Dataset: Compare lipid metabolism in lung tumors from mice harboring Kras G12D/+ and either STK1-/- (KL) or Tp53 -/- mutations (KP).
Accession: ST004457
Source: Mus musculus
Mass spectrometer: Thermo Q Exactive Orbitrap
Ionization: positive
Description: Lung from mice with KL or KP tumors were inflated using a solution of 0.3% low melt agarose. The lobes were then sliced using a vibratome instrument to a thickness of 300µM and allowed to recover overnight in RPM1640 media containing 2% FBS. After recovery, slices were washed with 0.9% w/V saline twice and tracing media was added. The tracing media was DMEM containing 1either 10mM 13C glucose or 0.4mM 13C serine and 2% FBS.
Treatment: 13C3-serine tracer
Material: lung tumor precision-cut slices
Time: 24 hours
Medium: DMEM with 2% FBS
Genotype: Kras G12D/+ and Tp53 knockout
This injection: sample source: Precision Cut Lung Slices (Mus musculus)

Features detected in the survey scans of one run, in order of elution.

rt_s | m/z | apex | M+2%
688 | 617.550 | 1.2e6 | -
688 | 691.574 | 1.1e6 | -
688 | 1255.788 | 9.7e5 | -
688 | 779.555 | 7.3e5 | -
688 | 766.522 | 7.3e5 | -
688 | 540.498 | 7.1e5 | -
688 | 947.788 | 5.0e5 | -
689 | 666.507 | 2.3e6 | -
689 | 722.562 | 2.1e6 | -
689 | 802.534 | 1.9e6 | -
689 | 641.550 | 1.7e6 | -
689 | 894.601 | 1.3e6 | -
689 | 1448.068 | 1.1e6 | 49
689 | 1584.100 | 6.5e5 | -
689 | 783.725 | 5.1e5 | -
689 | 878.569 | 5.0e6 | -
689 | 1510.084 | 2.6e6 | -
689 | 777.547 | 2.5e6 | -
689 | 1474.084 | 2.1e6 | 58
689 | 897.584 | 2.1e6 | 26
689 | 1479.113 | 1.5e6 | 63
689 | 637.555 | 1.5e6 | -
689 | 842.572 | 1.3e6 | -
689 | 849.585 | 1.3e6 | -
689 | 901.580 | 1.1e6 | -
689 | 1503.116 | 9.0e5 | -
689 | 1453.100 | 8.1e5 | -
689 | 1564.115 | 6.0e5 | -
689 | 748.584 | 5.1e5 | -
690 | 688.528 | 2.7e6 | -
690 | 1500.091 | 8.5e5 | -
690 | 919.609 | 8.3e5 | -
690 | 1512.098 | 5.3e6 | -
690 | 1433.105 | 4.4e6 | 62
690 | 1507.120 | 1.3e6 | -
690 | 1592.143 | 8.2e5 | -
690 | 963.044 | 7.5e5 | -
690 | 1635.117 | 4.7e5 | -
691 | 1421.105 | 4.6e6 | 46
691 | 636.496 | 4.4e6 | -
691 | 873.584 | 4.3e6 | 14
691 | 1426.135 | 3.0e6 | -
691 | 864.639 | 1.2e6 | -
691 | 722.547 | 7.2e5 | -
691 | 948.330 | 6.5e5 | -
691 | 613.555 | 4.1e6 | 10
691 | 1441.074 | 1.6e6 | 46
692 | 658.238 | 1.9e6 | -
692 | 748.549 | 1.7e6 | -
692 | 741.528 | 1.1e6 | -
692 | 1509.132 | 8.1e5 | -
692 | 831.590 | 8.1e5 | -
692 | 1590.128 | 7.0e5 | -
692 | 1611.121 | 6.4e5 | -
692 | 1541.120 | 5.4e5 | -
692 | 724.527 | 5.4e5 | -
692 | 1384.089 | 5.2e5 | -
692 | 1511.137 | 2.1e6 | 40
692 | 1557.136 | 1.8e6 | 56
692 | 1533.138 | 1.4e6 | -
692 | 712.526 | 1.2e6 | -
692 | 1418.077 | 1.1e6 | -
692 | 870.600 | 1.1e6 | -
692 | 1266.848 | 9.4e5 | -
692 | 1291.861 | 8.9e5 | -
692 | 1565.119 | 8.2e5 | -
692 | 751.548 | 8.2e5 | -
692 | 1588.116 | 5.2e5 | -
692 | 1491.110 | 4.7e5 | -
693 | 961.539 | 2.4e6 | -
693 | 691.547 | 2.1e6 | -
693 | 768.574 | 1.7e6 | -
693 | 975.049 | 1.2e6 | -
693 | 1431.091 | 8.1e5 | -
693 | 1568.146 | 7.8e5 | -
693 | 657.235 | 5.4e6 | -
693 | 1560.099 | 2.9e6 | 47
693 | 839.558 | 2.5e6 | -
693 | 776.580 | 2.1e6 | -
694 | 520.508 | 2.6e6 | -
694 | 793.557 | 2.0e6 | -
694 | 810.600 | 1.3e6 | -
694 | 1424.069 | 2.3e6 | 45
694 | 538.519 | 9.6e5 | -
694 | 1445.040 | 8.3e5 | -
694 | 1237.814 | 6.9e5 | -
694 | 875.507 | 5.0e5 | -
694 | 646.481 | 4.8e5 | -
695 | 1436.069 | 4.5e6 | -
695 | 812.522 | 2.7e6 | -
695 | 1571.111 | 1.4e6 | -
695 | 744.493 | 1.2e6 | -
695 | 1435.056 | 1.2e6 | -
695 | 974.548 | 1.1e6 | -
695 | 725.600 | 6.7e5 | -
695 | 815.561 | 4.5e6 | 77
695 | 711.553 | 2.3e6 | -
695 | 719.581 | 1.3e6 | -
695 | 718.577 | 9.3e5 | -
695 | 762.542 | 9.2e5 | -
695 | 801.976 | 8.9e5 | -
695 | 716.570 | 8.3e5 | -
695 | 1434.051 | 7.8e5 | -
696 | 764.542 | 1.5e6 | -
696 | 1519.076 | 1.4e6 | 64
696 | 714.563 | 1.3e6 | -
696 | 1621.126 | 1.2e6 | 47
696 | 1265.842 | 1.2e6 | -
696 | 1518.074 | 7.9e5 | -
696 | 765.586 | 7.1e5 | -
696 | 698.666 | 5.0e5 | -
696 | 860.314 | 1.5e6 | -
696 | 1444.036 | 8.6e5 | -
696 | 670.480 | 7.3e5 | -
696 | 1446.045 | 5.4e5 | -
697 | 512.197 | 4.7e6 | -
697 | 1450.084 | 4.0e6 | 40
697 | 1474.085 | 2.8e6 | -
697 | 1776.024 | 1.8e6 | -
697 | 1483.094 | 1.6e6 | -
697 | 717.574 | 1.5e6 | -
697 | 715.567 | 1.1e6 | -
697 | 723.593 | 8.6e5 | -
697 | 822.982 | 8.3e5 | -
697 | 1494.054 | 8.0e5 | -
698 | 720.495 | 5.0e6 | -
698 | 814.984 | 4.3e6 | -
698 | 888.013 | 3.5e6 | -
698 | 704.524 | 2.4e6 | -
698 | 831.592 | 7.4e5 | -
698 | 651.534 | 6.6e5 | -
698 | 664.491 | 4.5e6 | -
698 | 733.956 | 1.0e6 | -
698 | 1444.075 | 9.8e5 | -
698 | 828.551 | 8.5e5 | -
698 | 1396.074 | 7.1e5 | -
698 | 678.506 | 6.8e5 | -
698 | 898.775 | 6.0e5 | -
698 | 890.816 | 5.3e5 | -
698 | 688.492 | 5.2e5 | -
699 | 815.560 | 4.5e6 | -
699 | 777.564 | 3.9e6 | -
699 | 1263.829 | 2.6e6 | -
699 | 934.629 | 1.7e6 | -
699 | 1775.019 | 1.4e6 | -
699 | 536.165 | 9.3e5 | -
699 | 1546.099 | 7.5e5 | -
699 | 1568.119 | 7.5e5 | -
699 | 857.638 | 6.7e5 | -
699 | 659.240 | 6.4e5 | -
699 | 805.979 | 6.0e5 | -
699 | 972.734 | 1.9e6 | 41
699 | 984.895 | 1.0e6 | -
699 | 1603.099 | 9.5e5 | -
699 | 802.559 | 6.5e5 | -
699 | 774.712 | 5.9e5 | -
699 | 1596.122 | 5.3e5 | -
700 | 834.585 | 4.5e6 | -
700 | 795.593 | 3.2e6 | -
700 | 641.303 | 3.0e6 | -
700 | 1628.961 | 2.0e6 | 52
700 | 826.559 | 1.5e6 | -
700 | 1588.129 | 1.3e6 | -
700 | 1563.119 | 9.6e5 | -
700 | 1485.139 | 7.9e5 | -
700 | 1470.053 | 7.4e5 | -
700 | 1175.814 | 7.2e5 | -
700 | 531.462 | 7.2e5 | -
700 | 701.560 | 7.2e5 | -
700 | 887.825 | 7.0e5 | -
700 | 753.731 | 7.0e5 | -
700 | 1580.111 | 4.8e6 | 68
700 | 690.544 | 4.7e6 | -
700 | 714.542 | 4.7e6 | -
700 | 815.486 | 3.1e6 | -
700 | 818.570 | 2.4e6 | -
700 | 726.507 | 1.4e6 | -
700 | 702.506 | 1.3e6 | -
700 | 788.559 | 1.2e6 | -
700 | 1573.121 | 1.1e6 | -
700 | 798.600 | 8.9e5 | -
700 | 1501.104 | 8.6e5 | -
700 | 1554.075 | 8.5e5 | -
700 | 1446.090 | 8.4e5 | -
700 | 737.639 | 8.4e5 | -
700 | 881.590 | 8.0e5 | -
700 | 971.788 | 8.0e5 | -
700 | 1402.028 | 7.7e5 | -
700 | 933.849 | 7.0e5 | -
701 | 678.543 | 1.6e6 | -
701 | 524.531 | 1.5e6 | -
701 | 542.541 | 1.3e6 | -
701 | 749.551 | 6.0e5 | -
701 | 692.549 | 4.9e5 | -
701 | 716.558 | 5.0e6 | -
701 | 908.622 | 4.2e6 | 14
701 | 891.595 | 2.7e6 | -
701 | 815.562 | 2.7e6 | -
701 | 1471.054 | 5.6e5 | -
701 | 763.510 | 4.7e5 | -
